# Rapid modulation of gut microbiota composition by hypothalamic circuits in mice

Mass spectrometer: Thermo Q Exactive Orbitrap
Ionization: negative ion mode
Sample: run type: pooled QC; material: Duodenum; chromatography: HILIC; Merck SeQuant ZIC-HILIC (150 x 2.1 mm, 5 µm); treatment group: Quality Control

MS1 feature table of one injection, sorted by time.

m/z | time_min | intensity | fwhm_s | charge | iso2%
243.9563 | 15.87 | 2.8e4 | 16 | - | -
119.9482 | 15.92 | 1.3e5 | 51 | - | -
172.9587 | 15.92 | 8.5e4 | 55 | - | -
258.9155 | 15.92 | 7.4e4 | 55 | - | -
416.2513 | 15.92 | 6.9e4 | 19 | - | -
207.9191 | 15.92 | 5.5e4 | 55 | - | -
114.0208 | 15.92 | 5.1e4 | 112 | - | -
107.9951 | 15.92 | 5.0e4 | 71 | - | -
185.0938 | 15.92 | 4.2e4 | 22 | - | -
91.0273 | 15.97 | 4.1e5 | 45 | - | -
539.2816 | 15.97 | 1.0e5 | 13 | - | -
98.0256 | 15.97 | 6.0e4 | 219 | - | -
116.0729 | 15.97 | 5.6e4 | 45 | - | -
258.1819 | 16.03 | 3.6e5 | 16 | - | -
257.0713 | 16.08 | 4.3e5 | 13 | - | -
183.0052 | 16.08 | 3.4e4 | 19 | - | -
146.9245 | 16.08 | 3.1e4 | 35 | - | -
155.0604 | 16.13 | 2.1e5 | 13 | - | -
154.0583 | 16.13 | 1.6e5 | 13 | - | -
154.0695 | 16.13 | 1.2e5 | 19 | - | -
137.0365 | 16.13 | 9.9e4 | 13 | - | -
252.0392 | 16.13 | 8.9e4 | 13 | - | -
228.9824 | 16.13 | 8.2e4 | 55 | - | -
162.0777 | 16.13 | 5.3e4 | 29 | - | -
238.0239 | 16.13 | 3.8e4 | 16 | - | -
187.0984 | 16.13 | 3.4e4 | 35 | - | -
159.0313 | 16.13 | 2.7e4 | 19 | - | -
318.1429 | 16.19 | 7.3e5 | 13 | - | -
226.0696 | 16.19 | 6.1e5 | 19 | - | -
222.0500 | 16.19 | 5.0e5 | 19 | - | -
331.1137 | 16.19 | 4.1e5 | 13 | - | -
239.0401 | 16.19 | 3.8e5 | 23 | - | -
273.0200 | 16.19 | 2.8e5 | 39 | 1 | -
190.0397 | 16.19 | 2.5e5 | 16 | - | -
162.0711 | 16.19 | 1.9e5 | 13 | - | -
340.1252 | 16.19 | 1.8e5 | 16 | - | -
268.0546 | 16.19 | 1.3e5 | 13 | - | -
248.0510 | 16.19 | 1.0e5 | 19 | - | -
282.0053 | 16.19 | 8.3e4 | 13 | - | -
284.0024 | 16.19 | 6.8e4 | 13 | - | -
294.9901 | 16.19 | 6.8e4 | 16 | - | -
199.0510 | 16.19 | 6.2e4 | 16 | - | -
84.0097 | 16.19 | 4.4e4 | 106 | - | -
295.2277 | 16.19 | 3.9e4 | 32 | - | -
212.0215 | 16.24 | 1.3e5 | 16 | - | -
231.0611 | 16.24 | 1.0e5 | 19 | - | -
135.0196 | 16.24 | 5.0e4 | 32 | - | -
116.9084 | 16.24 | 4.0e4 | 55 | - | -
233.9305 | 16.24 | 3.6e4 | 55 | - | -
90.9805 | 16.29 | 3.8e5 | 16 | - | -
229.0052 | 16.29 | 1.1e5 | 116 | - | -
140.0365 | 16.29 | 5.1e4 | 135 | - | -
423.2751 | 16.29 | 4.3e4 | 129 | - | -
312.9288 | 16.29 | 3.5e4 | 58 | - | -
159.0615 | 16.29 | 3.0e4 | 45 | - | -
91.0274 | 16.35 | 4.1e5 | 13 | - | -
235.9539 | 16.35 | 3.1e5 | 13 | - | -
401.2916 | 16.35 | 3.5e4 | 45 | - | -
251.1148 | 16.40 | 6.9e4 | 13 | - | -
90.9820 | 16.46 | 3.5e5 | 19 | - | -
345.2145 | 16.46 | 1.7e5 | 16 | - | -
276.1386 | 16.46 | 7.4e4 | 16 | - | -
219.1102 | 16.51 | 8.8e5 | 13 | - | -
131.0837 | 16.51 | 5.5e5 | 13 | - | -
183.1134 | 16.51 | 5.1e5 | 13 | - | -
241.0919 | 16.51 | 4.2e5 | 19 | - | -
533.1044 | 16.51 | 3.0e5 | 19 | - | -
236.1003 | 16.51 | 2.1e5 | 16 | - | -
174.1027 | 16.51 | 1.2e5 | 13 | - | -
209.0814 | 16.51 | 1.1e5 | 16 | - | -
229.0061 | 16.51 | 9.3e4 | 71 | - | -
319.0347 | 16.51 | 6.2e4 | 16 | - | -
255.0097 | 16.51 | 4.7e4 | 48 | - | -
185.0939 | 16.51 | 4.1e4 | 19 | - | -
229.1559 | 16.51 | 4.0e4 | 81 | - | -
139.0524 | 16.51 | 3.3e4 | 36 | - | -
142.9828 | 16.56 | 9.4e4 | 71 | - | -
258.0817 | 16.56 | 8.5e4 | 19 | - | -
386.2411 | 16.56 | 7.0e4 | 29 | - | -
124.0415 | 16.56 | 3.3e4 | 19 | - | -
68.9958 | 16.62 | 4.7e5 | 48 | - | -
121.0307 | 16.62 | 4.5e5 | 13 | - | -
144.0313 | 16.62 | 1.7e5 | 13 | - | -
116.0366 | 16.62 | 1.4e5 | 71 | - | -
309.0792 | 16.62 | 8.0e4 | 26 | - | -
160.0415 | 16.62 | 5.6e4 | 158 | - | -
255.1099 | 16.67 | 4.8e5 | 16 | - | -
158.9796 | 16.67 | 1.7e5 | 39 | - | -
137.0255 | 16.67 | 8.6e4 | 135 | - | -
168.0788 | 16.67 | 7.8e4 | 13 | - | -
103.0048 | 16.67 | 4.1e4 | 48 | - | -
91.0975 | 16.67 | 3.7e4 | 23 | - | -
143.0724 | 16.67 | 2.7e4 | 29 | - | -
573.2096 | 16.73 | 8.0e4 | 19 | - | -
249.9422 | 16.73 | 4.2e4 | 13 | - | -
93.0101 | 16.73 | 4.0e4 | 13 | - | -
243.0096 | 16.73 | 3.5e4 | 29 | - | -
225.0997 | 16.78 | 4.4e5 | 16 | - | -
90.9811 | 16.78 | 4.2e5 | 42 | - | -
187.8616 | 16.78 | 3.0e5 | 13 | - | -
162.8401 | 16.78 | 2.5e5 | 13 | - | -
160.8429 | 16.78 | 2.2e5 | 13 | - | -
288.0946 | 16.78 | 1.4e5 | 13 | - | -
189.8587 | 16.78 | 1.4e5 | 13 | - | -
315.2039 | 16.78 | 8.5e4 | 29 | - | -
303.0833 | 16.78 | 6.2e4 | 209 | - | -
91.0284 | 16.83 | 3.1e5 | 26 | - | -
568.3101 | 16.83 | 1.6e5 | 16 | - | -
91.0143 | 16.83 | 1.6e5 | 16 | - | -
345.2145 | 16.83 | 1.5e5 | 16 | - | -
283.1044 | 16.83 | 7.1e4 | 19 | - | -
160.9772 | 16.83 | 2.2e4 | 29 | - | -
131.0725 | 16.89 | 9.1e4 | 39 | - | -
235.9538 | 16.94 | 7.4e5 | 145 | - | -
145.0994 | 16.94 | 4.6e5 | 19 | - | -
218.9641 | 16.94 | 1.9e5 | 148 | - | -
172.9587 | 16.94 | 1.6e5 | 58 | - | -
213.0862 | 16.94 | 8.7e4 | 13 | - | -
313.9308 | 16.94 | 8.1e4 | 42 | - | -
185.0131 | 16.94 | 6.9e4 | 48 | - | -
153.0316 | 16.94 | 4.3e4 | 61 | - | -
157.0378 | 16.94 | 2.8e4 | 61 | - | -
127.0161 | 16.99 | 1.7e5 | 438 | - | -
291.0282 | 16.99 | 1.4e5 | 16 | - | -
192.0344 | 16.99 | 9.2e4 | 64 | - | -
244.1667 | 17.05 | 2.3e5 | 13 | - | -
90.9935 | 17.05 | 1.5e5 | 55 | - | -
130.9311 | 17.05 | 1.2e5 | 158 | - | -
91.0163 | 17.05 | 9.9e4 | 29 | - | -
235.9263 | 17.05 | 4.0e4 | 254 | - | -
262.9893 | 17.05 | 3.6e4 | 74 | - | -
225.0998 | 17.10 | 4.3e5 | 16 | - | -
164.9581 | 17.10 | 8.4e4 | 68 | - | -
88.9886 | 17.10 | 5.0e4 | 193 | - | -
136.0527 | 17.10 | 4.7e4 | 68 | - | -
160.0625 | 17.15 | 3.6e4 | 22 | - | -
232.9255 | 17.15 | 2.7e4 | 26 | - | -
121.0055 | 17.15 | 2.6e4 | 22 | - | -
255.1099 | 17.21 | 7.3e5 | 13 | 1 | -
148.0449 | 17.21 | 9.7e4 | 58 | - | -
142.9973 | 17.21 | 3.8e4 | 35 | - | -
145.9509 | 17.21 | 3.7e4 | 32 | - | -
210.9696 | 17.21 | 3.4e4 | 71 | - | -
146.9840 | 17.21 | 2.1e4 | 19 | - | -
210.9321 | 17.26 | 8.1e4 | 142 | - | -
203.9373 | 17.26 | 7.1e4 | 84 | - | -
286.9505 | 17.26 | 5.3e4 | 55 | - | -
164.9485 | 17.26 | 5.1e4 | 129 | - | -
84.9437 | 17.26 | 4.9e4 | 213 | - | -
343.1992 | 17.26 | 4.5e4 | 13 | - | -
172.9422 | 17.26 | 4.0e4 | 64 | - | -
208.9741 | 17.26 | 3.8e4 | 55 | - | -
244.9855 | 17.26 | 3.7e4 | 64 | - | -
125.0368 | 17.26 | 2.7e4 | 22 | - | -
226.9967 | 17.26 | 2.5e4 | 22 | - | -
228.9815 | 17.31 | 6.3e4 | 13 | - | -
194.9894 | 17.31 | 4.4e4 | 113 | - | -
126.9063 | 17.31 | 4.1e4 | 51 | - | -
453.2855 | 17.31 | 3.4e4 | 26 | - | -
96.0099 | 17.37 | 7.1e4 | 93 | - | -
140.0131 | 17.37 | 4.7e4 | 68 | - | -
208.0548 | 17.37 | 2.6e4 | 42 | - | -
91.0192 | 17.42 | 9.0e4 | 35 | - | -
224.0416 | 17.42 | 6.9e4 | 42 | - | -
312.9289 | 17.42 | 2.8e4 | 64 | - | -
91.0300 | 17.53 | 6.7e4 | 29 | - | -
182.9228 | 17.53 | 3.0e4 | 113 | - | -
282.1205 | 17.58 | 1.8e5 | 16 | - | -
229.0053 | 17.58 | 1.1e5 | 22 | - | -
181.9385 | 17.58 | 6.0e4 | 68 | - | -
171.0074 | 17.58 | 4.0e4 | 19 | - | -
68.9958 | 17.64 | 4.4e5 | 87 | - | -
241.0944 | 17.64 | 2.2e5 | 23 | - | -
265.9503 | 17.64 | 4.2e4 | 74 | - | -
91.0273 | 17.69 | 4.3e5 | 32 | - | -
268.1047 | 17.69 | 2.3e5 | 19 | - | -
211.0842 | 17.69 | 1.9e5 | 19 | - | -
217.9923 | 17.69 | 7.1e4 | 32 | - | -
90.9828 | 17.74 | 1.7e5 | 16 | - | -
254.0152 | 17.74 | 7.9e4 | 26 | - | -
127.9405 | 17.74 | 4.9e4 | 52 | - | -
68.9938 | 17.74 | 4.2e4 | 36 | - | -
229.9375 | 17.74 | 3.9e4 | 68 | - | -
176.9178 | 17.80 | 6.7e4 | 23 | - | -
126.8822 | 17.80 | 3.6e4 | 36 | - | -
248.9218 | 17.85 | 8.5e4 | 135 | - | -
231.9438 | 17.85 | 4.5e4 | 61 | - | -
289.0675 | 17.85 | 4.1e4 | 174 | - | -
126.0210 | 17.85 | 3.8e4 | 74 | - | -
343.8935 | 17.85 | 3.6e4 | 26 | - | -
91.0369 | 17.85 | 3.6e4 | 32 | - | -
144.0677 | 17.85 | 3.3e4 | 58 | - | -
244.1415 | 17.90 | 1.4e5 | 13 | - | -
102.0205 | 17.90 | 8.1e4 | 126 | - | -
346.0558 | 17.90 | 5.1e4 | 87 | - | -
143.0361 | 17.90 | 4.2e4 | 103 | - | -
144.9245 | 17.90 | 4.0e4 | 39 | - | -
327.2328 | 17.90 | 2.9e4 | 19 | - | -
90.9810 | 17.96 | 4.5e5 | 36 | - | -
182.9976 | 17.96 | 1.2e5 | 48 | - | -
